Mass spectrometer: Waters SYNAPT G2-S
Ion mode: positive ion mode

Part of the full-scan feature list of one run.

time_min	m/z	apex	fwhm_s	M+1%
16.38	317.7935	1.5e3	20	-
16.38	220.8665	1.3e3	20	-
16.38	355.2626	1.3e3	15	-
16.38	296.8414	1.1e3	28	-
16.38	340.8079	1.0e3	40	-
16.38	216.8718	1.0e3	17	-
16.38	200.8776	1.0e3	15	-
16.38	420.7502	9.9e2	20	-
16.38	174.8771	9.6e2	20	-
16.38	433.7226	9.4e2	17	-
16.38	250.8575	8.9e2	20	-
16.38	290.7955	8.3e2	20	-
16.38	481.7220	7.7e2	20	-
16.38	156.8896	7.6e2	24	-
16.38	358.7831	7.3e2	20	-
16.38	376.8195	6.7e2	20	-
16.38	580.6452	6.7e2	17	-
16.38	201.8758	6.6e2	17	-
16.38	215.8638	6.0e2	20	-
16.38	195.9121	4.8e2	43	-
16.43	363.7884	6.8e3	28	16
16.43	217.8595	4.1e3	29	-
16.43	435.7184	2.8e3	20	-
16.43	302.8186	2.7e3	24	-
16.43	436.7239	2.3e3	20	-
16.43	396.7681	1.6e3	24	-
16.43	464.7185	1.6e3	24	-
16.43	361.7926	1.6e3	28	-
16.43	395.7598	1.5e3	24	-
16.43	408.7852	1.3e3	40	-
16.43	431.7749	9.1e2	37	-
16.43	480.7160	9.0e2	24	-
16.43	318.8241	8.7e2	28	-
16.43	357.7777	7.9e2	37	-
16.43	236.9053	7.9e2	40	-
16.43	258.8281	7.8e2	17	-
16.43	513.6926	6.9e2	28	-
16.43	512.6881	6.1e2	25	-
16.43	350.7624	6.0e2	24	-
16.43	431.7257	5.8e2	17	-
